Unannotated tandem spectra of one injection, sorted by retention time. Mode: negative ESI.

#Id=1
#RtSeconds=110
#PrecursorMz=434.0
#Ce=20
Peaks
> 147.0 <159>
> 172.1 <478>
> 173.1 <198>
> 173.4 <90>
> 181.0 <77>
> 214.1 <405>
> 215.1 <487>
> 261.1 <73>
> 308.0 <129>
> 311.1 <90>
> 314.0 <86>
> 326.0 <90>
> 327.9 <116>
> 330.0 <271>
> 338.1 <103>
> 350.0 <95>
> 353.9 <215>
> 370.0 <112>
> 388.5 <103>
> 394.0 <250>
> 413.9 <116>
> 434.0 <999>

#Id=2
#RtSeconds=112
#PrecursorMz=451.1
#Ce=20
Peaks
> 193.0 <158>
> 287.0 <83>
> 298.9 <92>
> 303.1 <135>
> 307.0 <776>
> 311.0 <113>
> 325.1 <219>
> 327.0 <422>
> 331.1 <156>
> 343.0 <95>
> 345.0 <108>
> 347.0 <237>
> 350.9 <203>
> 367.0 <142>
> 370.9 <275>
> 387.0 <140>
> 391.0 <235>
> 405.2 <131>
> 410.9 <286>
> 430.9 <415>
> 432.9 <124>
> 450.9 <999>

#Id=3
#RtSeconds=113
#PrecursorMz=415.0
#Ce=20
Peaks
> 199.2 <111>
> 217.0 <92>
> 223.0 <83>
> 231.0 <109>
> 235.0 <76>
> 243.1 <71>
> 251.0 <225>
> 269.0 <114>
> 271.0 <71>
> 291.0 <97>
> 299.0 <133>
> 311.0 <180>
> 315.0 <225>
> 317.0 <97>
> 331.0 <277>
> 335.0 <324>
> 336.9 <73>
> 355.0 <301>
> 369.6 <83>
> 375.0 <320>
> 394.9 <303>
> 414.9 <999>

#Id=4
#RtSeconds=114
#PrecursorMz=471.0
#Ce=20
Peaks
> 299.0 <172>
> 301.0 <131>
> 303.0 <284>
> 307.0 <401>
> 311.0 <98>
> 319.0 <93>
> 327.0 <246>
> 331.0 <142>
> 341.0 <147>
> 344.9 <63>
> 346.9 <180>
> 367.0 <150>
> 371.0 <235>
> 383.0 <175>
> 387.0 <65>
> 391.0 <251>
> 403.0 <71>
> 406.9 <142>
> 410.9 <292>
> 430.9 <347>
> 450.9 <349>
> 470.9 <999>

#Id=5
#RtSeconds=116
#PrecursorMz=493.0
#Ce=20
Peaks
> 193.0 <54>
> 303.0 <53>
> 305.0 <101>
> 307.0 <59>
> 309.1 <140>
> 311.0 <53>
> 327.0 <75>
> 329.0 <170>
> 345.0 <58>
> 346.9 <73>
> 349.0 <108>
> 349.3 <52>
> 364.9 <92>
> 368.9 <146>
> 389.0 <82>
> 412.9 <176>
> 433.0 <143>
> 434.8 <66>
> 447.1 <999>
> 452.9 <154>
> 472.9 <246>
> 492.9 <577>

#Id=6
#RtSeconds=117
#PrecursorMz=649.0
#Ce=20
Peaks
> 309.0 <148>
> 317.0 <258>
> 351.1 <214>
> 353.0 <159>
> 359.0 <274>
> 378.9 <181>
> 385.0 <143>
> 404.9 <148>
> 412.9 <165>
> 420.9 <154>
> 435.0 <132>
> 444.9 <154>
> 463.0 <132>
> 468.9 <390>
> 483.1 <170>
> 504.9 <170>
> 508.8 <154>
> 528.9 <143>
> 568.9 <379>
> 588.9 <181>
> 628.9 <516>
> 648.9 <999>

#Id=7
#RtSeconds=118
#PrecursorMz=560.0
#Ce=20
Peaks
> 161.1 <282>
> 172.1 <364>
> 242.9 <423>
> 263.0 <552>
> 283.0 <823>
> 303.0 <752>
> 307.1 <270>
> 308.0 <376>
> 318.1 <447>
> 323.0 <329>
> 325.9 <329>
> 327.8 <529>
> 329.9 <423>
> 336.0 <270>
> 356.0 <611>
> 395.9 <259>
> 416.0 <517>
> 459.9 <329>
> 496.0 <353>
> 499.9 <564>
> 519.9 <306>
> 559.9 <999>

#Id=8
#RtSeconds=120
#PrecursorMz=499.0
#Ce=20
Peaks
> 247.0 <98>
> 301.0 <79>
> 307.0 <136>
> 315.0 <181>
> 327.0 <86>
> 329.0 <105>
> 333.0 <119>
> 335.0 <143>
> 355.0 <217>
> 357.0 <86>
> 374.9 <234>
> 379.0 <124>
> 394.9 <186>
> 398.9 <98>
> 414.9 <124>
> 416.9 <167>
> 418.9 <255>
> 438.9 <205>
> 458.9 <343>
> 478.9 <260>
> 498.9 <999>
> 499.4 <86>

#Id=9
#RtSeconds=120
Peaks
> 428.0 <166>
> 431.0 <83>
> 456.1 <999>
> 540.3 <125>

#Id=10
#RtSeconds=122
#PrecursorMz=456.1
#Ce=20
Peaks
> 153.0 <31>
> 159.0 <50>
> 197.1 <21>
> 223.0 <22>
> 269.2 <29>
> 283.1 <999>
> 291.9 <26>
> 312.0 <59>
> 327.0 <28>
> 330.0 <41>
> 342.1 <24>
> 360.2 <21>
> 376.0 <38>
> 435.9 <36>
> 455.9 <69>

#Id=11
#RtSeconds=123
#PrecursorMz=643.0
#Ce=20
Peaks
> 349.0 <245>
> 353.0 <212>
> 358.9 <237>
> 376.9 <279>
> 378.9 <203>
> 381.0 <262>
> 392.9 <212>
> 399.0 <372>
> 417.0 <279>
> 421.0 <220>
> 438.9 <262>
> 458.9 <296>
> 496.8 <220>
> 499.0 <415>
> 502.9 <356>
> 542.8 <491>
> 563.0 <237>
> 583.0 <220>
> 603.1 <212>
> 622.9 <550>
> 625.2 <220>
> 642.9 <999>

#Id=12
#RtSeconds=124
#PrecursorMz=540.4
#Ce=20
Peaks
> 307.0 <340>
> 313.0 <384>
> 317.0 <847>
> 319.0 <478>
> 325.2 <492>
> 333.0 <666>
> 337.0 <565>
> 349.0 <326>
> 353.0 <717>
> 357.0 <782>
> 377.0 <529>
> 397.0 <999>
> 416.9 <731>
> 421.0 <724>
> 436.9 <420>
> 440.9 <680>
> 457.0 <470>
> 460.9 <326>
> 480.9 <355>
> 500.9 <601>
> 520.9 <688>
> 523.0 <427>

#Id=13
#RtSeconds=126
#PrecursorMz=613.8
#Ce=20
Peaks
> 304.3 <111>
> 315.9 <100>
> 317.0 <999>
> 317.9 <156>
> 329.2 <126>
> 330.2 <141>
> 336.9 <323>
> 357.0 <178>
> 366.1 <141>
> 366.4 <111>
> 381.0 <100>
> 390.9 <141>
> 410.0 <186>
> 469.9 <111>
> 471.9 <134>
> 493.9 <137>
> 513.9 <223>
> 534.0 <200>
> 553.9 <234>
> 573.9 <160>
> 593.9 <208>
> 613.9 <668>

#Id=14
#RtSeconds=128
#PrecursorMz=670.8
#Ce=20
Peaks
> 321.0 <210>
> 342.9 <327>
> 352.9 <216>
> 399.0 <210>
> 407.0 <228>
> 417.0 <438>
> 419.0 <345>
> 446.9 <222>
> 466.9 <339>
> 486.9 <641>
> 508.9 <259>
> 511.0 <247>
> 526.9 <240>
> 530.9 <216>
> 543.0 <240>
> 550.9 <456>
> 570.9 <284>
> 590.9 <240>
> 610.9 <265>
> 630.9 <228>
> 650.9 <487>
> 670.9 <999>

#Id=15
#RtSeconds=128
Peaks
> 497.4 <999>
> 560.4 <500>

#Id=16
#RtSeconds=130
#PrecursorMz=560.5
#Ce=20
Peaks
> 303.0 <228>
> 305.0 <162>
> 321.0 <165>
> 329.0 <154>
> 335.0 <162>
> 343.0 <169>
> 349.0 <184>
> 356.9 <158>
> 373.0 <143>
> 375.0 <176>
> 377.0 <455>
> 379.0 <129>
> 395.0 <143>
> 397.0 <338>
> 416.9 <316>
> 421.0 <202>
> 436.9 <312>
> 440.9 <180>
> 455.0 <279>
> 500.9 <154>
> 520.9 <132>
> 560.9 <999>

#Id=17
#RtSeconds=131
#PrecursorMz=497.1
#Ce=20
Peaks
> 219.0 <86>
> 305.0 <94>
> 309.0 <103>
> 313.0 <198>
> 329.0 <86>
> 331.0 <88>
> 333.0 <353>
> 335.0 <99>
> 351.0 <123>
> 353.1 <140>
> 371.0 <114>
> 373.0 <162>
> 377.0 <112>
> 391.0 <88>
> 397.0 <88>
> 410.9 <138>
> 416.9 <248>
> 436.9 <248>
> 456.9 <255>
> 476.9 <235>
> 478.8 <94>
> 497.0 <999>

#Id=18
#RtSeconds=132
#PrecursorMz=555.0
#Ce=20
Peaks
> 303.0 <270>
> 307.1 <126>
> 311.0 <196>
> 331.0 <169>
> 341.0 <136>
> 343.1 <175>
> 351.0 <186>
> 367.0 <132>
> 386.9 <159>
> 389.0 <147>
> 390.9 <351>
> 408.9 <128>
> 410.9 <392>
> 414.9 <188>
> 430.9 <217>
> 455.0 <256>
> 474.9 <289>
> 494.9 <246>
> 514.9 <262>
> 534.9 <297>
> 537.0 <142>
> 554.9 <999>

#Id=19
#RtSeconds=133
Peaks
> 417.0 <24>
> 456.0 <79>
> 478.9 <63>
> 489.5 <272>
> 499.1 <55>
> 505.5 <28>
> 524.4 <999>
> 552.0 <166>
> 595.8 <28>
> 611.9 <138>
> 689.5 <24>
> 736.6 <24>
> 775.2 <39>

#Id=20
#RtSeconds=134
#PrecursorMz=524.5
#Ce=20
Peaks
> 140.1 <54>
> 191.2 <238>
> 196.0 <151>
> 214.0 <112>
> 229.2 <206>
> 255.2 <613>
> 283.2 <999>
> 327.2 <364>
> 329.1 <79>
> 368.8 <65>
> 381.1 <65>
> 391.0 <50>
> 401.0 <50>
> 436.9 <50>
> 444.8 <72>
> 464.9 <94>
> 466.1 <65>
> 479.2 <105>
> 480.3 <72>
> 505.0 <162>
> 524.2 <393>
> 524.8 <58>

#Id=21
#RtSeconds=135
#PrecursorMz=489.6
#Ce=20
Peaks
> 253.3 <21>
> 283.1 <999>
> 283.6 <60>
> 284.1 <24>
> 409.2 <41>
> 432.1 <21>
> 433.1 <24>
> 489.9 <52>

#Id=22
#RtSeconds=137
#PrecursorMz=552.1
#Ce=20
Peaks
> 162.9 <999>
> 163.9 <160>
> 267.2 <368>
> 281.2 <930>
> 282.2 <284>
> 304.0 <208>
> 307.1 <291>
> 324.1 <160>
> 328.1 <208>
> 337.3 <173>
> 367.9 <201>
> 388.0 <278>
> 395.8 <229>
> 404.0 <173>
> 408.0 <187>
> 471.9 <520>
> 491.9 <326>
> 492.3 <166>
> 511.9 <160>
> 551.9 <694>
> 552.2 <694>
> 552.4 <229>

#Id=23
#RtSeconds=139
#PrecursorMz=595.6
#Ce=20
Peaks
> 279.0 <77>
> 299.0 <300>
> 313.2 <73>
> 314.1 <73>
> 315.0 <187>
> 319.1 <138>
> 333.1 <223>
> 405.9 <195>
> 407.0 <73>
> 408.0 <85>
> 411.9 <81>
> 419.0 <97>
> 432.1 <191>
> 473.2 <999>
> 475.2 <97>
> 516.0 <122>
> 535.9 <248>
> 555.9 <69>
> 576.0 <97>
> 576.4 <85>
> 595.2 <503>
> 595.9 <487>

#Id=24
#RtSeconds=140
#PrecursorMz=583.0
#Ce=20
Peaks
> 329.0 <172>
> 347.0 <195>
> 359.0 <181>
> 371.0 <139>
> 376.9 <181>
> 379.0 <293>
> 394.9 <167>
> 396.9 <223>
> 399.0 <214>
> 413.0 <181>
> 419.0 <339>
> 439.0 <181>
> 443.0 <135>
> 459.0 <177>
> 475.0 <139>
> 482.9 <130>
> 503.0 <237>
> 522.9 <181>
> 542.9 <186>
> 562.9 <237>
> 582.9 <330>
> 583.2 <999>

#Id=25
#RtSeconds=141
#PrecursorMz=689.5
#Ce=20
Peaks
> 392.1 <21>
> 473.2 <522>
> 474.2 <999>
> 474.7 <22>
> 474.8 <45>

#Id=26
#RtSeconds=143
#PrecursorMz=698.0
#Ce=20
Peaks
> 301.2 <79>
> 303.0 <79>
> 331.0 <127>
> 339.0 <190>
> 357.0 <190>
> 403.0 <127>
> 425.9 <159>
> 454.0 <127>
> 473.9 <159>
> 492.0 <111>
> 496.0 <190>
> 513.9 <95>
> 558.0 <285>
> 573.9 <190>
> 618.0 <222>
> 637.9 <95>
> 639.9 <460>
> 657.8 <190>
> 660.0 <349>
> 661.9 <587>
> 677.9 <301>
> 697.9 <999>

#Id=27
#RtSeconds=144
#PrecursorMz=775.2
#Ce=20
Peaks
> 300.9 <287>
> 357.0 <362>
> 404.9 <425>
> 441.1 <262>
> 442.9 <337>
> 453.0 <250>
> 473.2 <961>
> 478.9 <475>
> 486.9 <450>
> 491.0 <287>
> 503.0 <350>
> 511.0 <400>
> 530.9 <524>
> 551.0 <262>
> 595.1 <275>
> 614.9 <337>
> 631.0 <325>
> 654.8 <500>
> 694.9 <724>
> 735.0 <475>
> 754.8 <999>
> 774.9 <737>

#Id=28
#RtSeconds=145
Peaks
> 403.7 <22>
> 489.3 <999>
> 662.7 <89>

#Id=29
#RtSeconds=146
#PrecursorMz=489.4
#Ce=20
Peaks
> 283.1 <999>
> 283.7 <24>
> 409.2 <33>
> 489.1 <117>

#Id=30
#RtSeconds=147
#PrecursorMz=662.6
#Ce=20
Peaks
> 283.1 <999>
> 283.6 <42>
> 365.0 <83>
> 381.0 <42>
> 387.0 <47>
> 415.0 <59>
> 436.9 <49>
> 438.9 <49>
> 454.9 <79>
> 456.9 <49>
> 458.9 <108>
> 473.2 <71>
> 474.3 <47>
> 475.2 <66>
> 478.9 <49>
> 482.9 <54>
> 489.2 <115>
> 518.9 <61>
> 583.0 <44>
> 602.9 <52>
> 642.9 <93>
> 662.9 <218>

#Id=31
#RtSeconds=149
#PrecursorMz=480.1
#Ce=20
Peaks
> 129.1 <37>
> 153.0 <26>
> 162.8 <57>
> 203.0 <26>
> 255.3 <999>
> 255.9 <32>
> 265.2 <33>
> 281.3 <91>
> 282.2 <95>
> 283.3 <526>
> 300.1 <32>
> 307.1 <71>
> 316.0 <54>
> 334.0 <26>
> 336.0 <53>
> 394.1 <27>
> 399.9 <68>
> 420.0 <28>
> 434.1 <34>
> 440.0 <25>
> 459.9 <22>
> 480.2 <921>

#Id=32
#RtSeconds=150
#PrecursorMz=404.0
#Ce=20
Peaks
> 130.1 <79>
> 135.1 <245>
> 143.9 <87>
> 147.1 <41>
> 162.9 <257>
> 179.1 <62>
> 179.9 <763>
> 223.1 <50>
> 231.1 <62>
> 280.0 <50>
> 283.9 <149>
> 318.0 <112>
> 324.1 <149>
> 339.9 <108>
> 344.0 <149>
> 346.0 <100>
> 356.0 <95>
> 364.0 <112>
> 368.5 <50>
> 384.0 <174>
> 386.2 <66>
> 404.1 <999>

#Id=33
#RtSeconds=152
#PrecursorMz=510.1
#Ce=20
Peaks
> 187.1 <192>
> 214.1 <144>
> 221.0 <96>
> 225.1 <200>
> 233.0 <488>
> 235.0 <152>
> 237.0 <192>
> 252.9 <152>
> 272.1 <144>
> 298.5 <240>
> 299.0 <112>
> 300.2 <144>
> 322.0 <128>
> 326.0 <336>
> 337.1 <320>
> 362.0 <152>
> 386.0 <152>
> 469.9 <160>
> 473.8 <240>
> 489.9 <200>
> 491.9 <112>
> 509.9 <999>

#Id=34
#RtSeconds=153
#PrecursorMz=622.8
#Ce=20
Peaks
> 339.2 <211>
> 341.1 <237>
> 350.9 <185>
> 361.0 <206>
> 375.0 <397>
> 378.9 <232>
> 394.9 <216>
> 399.0 <185>
> 413.0 <252>
> 414.9 <273>
> 419.0 <258>
> 436.9 <196>
> 438.9 <314>
> 458.9 <350>
> 476.9 <232>
> 479.0 <355>
> 542.9 <237>
> 564.8 <268>
> 582.8 <211>
> 584.9 <190>
> 602.9 <381>
> 622.9 <999>

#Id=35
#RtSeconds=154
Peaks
> 461.0 <264>
> 481.8 <235>
> 489.2 <999>

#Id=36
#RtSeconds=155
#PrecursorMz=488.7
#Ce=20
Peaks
> 257.1 <59>
> 283.1 <999>
> 299.1 <54>
> 301.0 <85>
> 305.0 <86>
> 321.0 <56>
> 325.0 <98>
> 336.9 <51>
> 345.0 <83>
> 345.2 <47>
> 359.0 <68>
> 365.0 <154>
> 369.0 <110>
> 385.0 <78>
> 389.0 <117>
> 401.0 <52>
> 408.9 <130>
> 420.9 <71>
> 428.9 <169>
> 448.9 <149>
> 468.9 <256>
> 488.9 <706>

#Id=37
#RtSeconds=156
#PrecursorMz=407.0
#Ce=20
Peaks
> 267.0 <56>
> 274.9 <164>
> 283.0 <68>
> 292.9 <401>
> 301.0 <110>
> 303.0 <217>
> 305.0 <52>
> 310.9 <335>
> 318.9 <58>
> 321.0 <88>
> 323.0 <134>
> 327.0 <177>
> 343.0 <104>
> 347.0 <337>
> 361.1 <60>
> 363.1 <60>
> 367.0 <489>
> 370.8 <82>
> 387.0 <293>
> 388.9 <102>
> 406.9 <999>
> 407.3 <60>

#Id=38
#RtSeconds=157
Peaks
> 405.5 <83>
> 410.2 <83>
> 454.0 <166>
> 480.2 <479>
> 489.9 <999>

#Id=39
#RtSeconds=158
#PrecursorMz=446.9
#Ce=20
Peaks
> 227.1 <71>
> 263.0 <76>
> 283.0 <125>
> 298.9 <96>
> 303.0 <197>
> 317.1 <93>
> 319.0 <165>
> 320.9 <84>
> 323.0 <157>
> 327.0 <128>
> 339.0 <84>
> 341.0 <133>
> 343.0 <145>
> 347.0 <177>
> 363.0 <170>
> 364.9 <64>
> 367.0 <138>
> 379.0 <81>
> 386.9 <175>
> 406.9 <182>
> 426.9 <280>
> 446.9 <999>

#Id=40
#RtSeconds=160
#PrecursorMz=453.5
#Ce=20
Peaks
> 171.0 <254>
> 256.2 <423>
> 303.9 <407>
> 305.1 <830>
> 306.9 <407>
> 309.0 <254>
> 322.0 <305>
> 328.9 <305>
> 330.0 <474>
> 353.0 <999>
> 354.4 <271>
> 364.9 <661>
> 373.0 <897>
> 373.9 <407>
> 389.2 <508>
> 389.9 <745>
> 393.9 <423>
> 407.3 <728>
> 412.9 <576>
> 413.9 <491>
> 433.9 <711>
> 435.9 <474>

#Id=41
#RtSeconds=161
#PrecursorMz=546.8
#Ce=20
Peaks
> 303.0 <195>
> 307.0 <177>
> 309.0 <177>
> 323.0 <220>
> 339.0 <203>
> 343.0 <358>
> 355.0 <178>
> 356.9 <170>
> 361.0 <158>
> 363.0 <663>
> 383.0 <488>
> 403.0 <362>
> 422.9 <263>
> 427.0 <274>
> 442.9 <172>
> 446.9 <314>
> 462.9 <169>
> 466.9 <344>
> 486.9 <319>
> 506.9 <321>
> 526.9 <347>
> 546.9 <999>

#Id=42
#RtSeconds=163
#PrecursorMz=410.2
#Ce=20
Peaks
> 105.0 <61>
> 131.0 <999>
> 133.0 <52>
> 135.0 <139>
> 153.0 <280>
> 172.1 <124>
> 173.0 <95>
> 195.0 <104>
> 214.1 <191>
> 238.0 <58>
> 302.1 <55>
> 306.0 <173>
> 314.2 <110>
> 317.3 <64>
> 330.0 <75>
> 364.2 <81>
> 370.1 <136>
> 374.1 <110>
> 389.9 <64>
> 391.8 <58>
> 410.0 <762>
> 410.4 <95>

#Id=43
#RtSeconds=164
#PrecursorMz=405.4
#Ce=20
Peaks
> 119.1 <284>
> 172.1 <999>
> 186.1 <952>
> 209.0 <122>
> 240.9 <229>
> 255.0 <162>
> 261.0 <398>
> 269.0 <162>
> 281.0 <540>
> 285.0 <155>
> 301.0 <324>
> 305.0 <628>
> 317.0 <317>
> 321.0 <277>
> 325.0 <452>
> 337.0 <162>
> 356.9 <223>
> 359.0 <182>
> 361.0 <142>
> 364.9 <533>
> 385.0 <567>
> 387.2 <148>

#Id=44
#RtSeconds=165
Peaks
> 409.7 <59>
> 480.8 <98>
> 489.2 <999>
> 561.8 <313>

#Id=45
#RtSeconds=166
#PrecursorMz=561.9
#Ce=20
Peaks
> 305.0 <663>
> 318.0 <191>
> 319.1 <200>
> 329.2 <200>
> 332.0 <263>
> 354.0 <345>
> 358.0 <554>
> 368.9 <272>
> 396.0 <272>
> 397.9 <381>
> 409.9 <218>
> 414.0 <272>
> 415.9 <209>
> 418.1 <463>
> 421.9 <200>
> 441.9 <254>
> 476.8 <218>
> 482.0 <427>
> 521.9 <427>
> 541.9 <590>
> 561.9 <999>
> 562.1 <981>

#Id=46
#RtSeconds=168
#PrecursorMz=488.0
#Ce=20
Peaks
> 171.0 <341>
> 172.1 <158>
> 191.0 <114>
> 211.0 <92>
> 304.0 <459>
> 314.5 <118>
> 315.1 <132>
> 324.0 <250>
> 343.9 <184>
> 372.0 <158>
> 384.0 <165>
> 387.9 <143>
> 388.6 <176>
> 392.0 <110>
> 407.9 <330>
> 424.0 <95>
> 428.0 <206>
> 442.0 <107>
> 447.9 <198>
> 467.9 <231>
> 469.9 <92>
> 487.9 <999>

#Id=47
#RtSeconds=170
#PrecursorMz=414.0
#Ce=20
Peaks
> 129.1 <65>
> 131.1 <212>
> 137.0 <127>
> 157.0 <278>
> 159.1 <229>
> 172.1 <248>
> 177.1 <91>
> 179.1 <72>
> 181.0 <242>
> 197.1 <98>
> 203.0 <131>
> 223.0 <127>
> 241.1 <180>
> 309.9 <69>
> 318.2 <114>
> 327.9 <111>
> 334.0 <75>
> 346.1 <75>
> 354.0 <166>
> 374.0 <189>
> 394.0 <242>
> 413.9 <999>

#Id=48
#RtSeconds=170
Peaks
> 480.5 <210>
> 489.1 <999>
> 495.0 <421>

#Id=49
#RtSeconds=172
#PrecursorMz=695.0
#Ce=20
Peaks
> 347.1 <190>
> 351.0 <142>
> 361.0 <177>
> 367.0 <181>
> 385.0 <177>
> 431.0 <233>
> 468.9 <159>
> 470.9 <254>
> 479.0 <151>
> 483.0 <263>
> 510.9 <202>
> 528.9 <155>
> 530.9 <422>
> 534.9 <172>
> 551.0 <181>
> 555.0 <172>
> 570.9 <250>
> 594.9 <164>
> 614.9 <168>
> 634.9 <319>
> 674.9 <366>
> 694.9 <999>

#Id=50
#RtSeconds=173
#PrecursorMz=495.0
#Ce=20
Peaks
> 301.0 <119>
> 303.0 <146>
> 305.0 <125>
> 307.0 <165>
> 311.0 <222>
> 313.0 <100>
> 315.1 <122>
> 321.3 <110>
> 329.0 <100>
> 331.0 <265>
> 341.0 <97>
> 351.0 <490>
> 368.9 <174>
> 371.0 <308>
> 374.9 <134>
> 391.0 <238>
> 408.9 <110>
> 414.9 <390>
> 434.9 <241>
> 454.9 <308>
> 474.9 <356>
> 494.9 <999>

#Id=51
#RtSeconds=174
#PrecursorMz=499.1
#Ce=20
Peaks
> 299.1 <418>
> 301.1 <221>
> 307.1 <456>
> 315.0 <432>
> 331.1 <159>
> 333.0 <250>
> 335.0 <437>
> 341.2 <451>
> 351.0 <255>
> 355.0 <447>
> 375.0 <202>
> 379.0 <269>
> 391.0 <154>
> 393.0 <173>
> 395.0 <197>
> 397.0 <168>
> 399.0 <226>
> 418.9 <413>
> 438.9 <279>
> 458.9 <245>
> 479.0 <490>
> 498.9 <999>

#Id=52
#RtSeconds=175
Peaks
> 480.5 <29>
> 489.3 <999>
> 544.0 <116>

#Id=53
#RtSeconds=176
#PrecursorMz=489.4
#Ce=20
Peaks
> 283.1 <999>
> 283.6 <62>
> 313.3 <29>
> 315.1 <21>
> 315.3 <28>
> 408.9 <22>
> 489.1 <197>
> 489.7 <65>

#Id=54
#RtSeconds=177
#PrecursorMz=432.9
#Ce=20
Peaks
> 156.2 <147>
> 172.1 <516>
> 214.1 <999>
> 248.9 <61>
> 267.0 <58>
> 269.0 <77>
> 304.9 <118>
> 307.0 <301>
> 309.0 <215>
> 309.3 <70>
> 311.0 <135>
> 313.0 <115>
> 329.0 <128>
> 345.3 <195>
> 353.0 <371>
> 367.0 <64>
> 369.0 <86>
> 373.0 <247>
> 393.0 <285>
> 413.0 <320>
> 414.8 <314>
> 433.0 <964>

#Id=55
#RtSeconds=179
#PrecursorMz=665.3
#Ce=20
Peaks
> 337.0 <288>
> 356.9 <212>
> 373.0 <339>
> 377.0 <271>
> 387.0 <305>
> 393.0 <271>
> 400.9 <229>
> 403.0 <229>
> 414.9 <305>
> 416.9 <271>
> 420.9 <474>
> 432.9 <271>
> 436.9 <220>
> 459.0 <262>
> 461.0 <322>
> 481.0 <339>
> 482.9 <296>
> 520.9 <457>
> 604.8 <288>
> 624.8 <381>
> 644.9 <254>
> 665.1 <999>

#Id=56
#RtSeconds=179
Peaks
> 489.1 <999>

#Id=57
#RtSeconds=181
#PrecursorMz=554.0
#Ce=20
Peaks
> 185.0 <69>
> 292.9 <69>
> 315.0 <69>
> 334.0 <69>
> 335.0 <58>
> 336.0 <156>
> 340.1 <98>
> 346.0 <260>
> 348.0 <87>
> 369.9 <127>
> 381.0 <69>
> 389.9 <92>
> 398.0 <64>
> 410.0 <277>
> 417.9 <69>
> 453.9 <185>
> 473.9 <81>
> 493.9 <69>
> 513.8 <110>
> 517.8 <75>
> 533.8 <139>
> 553.9 <999>

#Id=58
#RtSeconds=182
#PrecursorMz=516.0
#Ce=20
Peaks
> 171.1 <236>
> 199.0 <141>
> 297.0 <198>
> 299.9 <217>
> 307.0 <132>
> 331.9 <226>
> 333.9 <132>
> 342.0 <189>
> 343.0 <207>
> 392.0 <320>
> 412.0 <311>
> 416.0 <471>
> 426.9 <151>
> 428.0 <122>
> 436.0 <368>
> 456.0 <245>
> 476.0 <217>
> 484.0 <198>
> 496.0 <405>
> 497.9 <236>
> 516.0 <999>
> 516.2 <311>

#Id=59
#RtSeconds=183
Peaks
> 489.0 <999>
> 515.3 <111>

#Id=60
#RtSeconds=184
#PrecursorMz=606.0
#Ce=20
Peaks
> 305.0 <152>
> 307.0 <430>
> 309.0 <291>
> 328.1 <202>
> 329.0 <354>
> 338.1 <379>
> 345.3 <341>
> 357.9 <303>
> 381.9 <139>
> 402.0 <152>
> 412.9 <392>
> 421.8 <152>
> 436.9 <228>
> 442.0 <240>
> 442.3 <177>
> 478.0 <152>
> 481.9 <266>
> 513.8 <152>
> 526.0 <405>
> 565.9 <316>
> 585.9 <582>
> 605.8 <999>

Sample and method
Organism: Mus musculus
MS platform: ABI Sciex 5500 QTrap
Study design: Lipidomics of mouse embryonic lenses at E18.5 comparing Gpx4 knockout with wild type to test how GPX4 loss affects phospholipids and oxidized phospholipids. Four pooled lens samples per genotype were each acquired with three scan types.
Preparation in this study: Lens homogenized in PBS, chloroform/methanol extraction with NaCl phase separation, dried organic phase reconstituted in chloroform/methanol; reversed-phase C18 LC, negative mode on ABI Sciex 5500 QTrap (EMS with IDA, precursor scans).
Time: embryonic day 18.5
Method: precursor scan 283, negative mode, C18
Genotype: Gpx4 knockout
Material: embryonic eye lens
Title: Deficiency in glutathione peroxidase 4 (GPX4) results in abnormal lens development and newborn cataract
Accession: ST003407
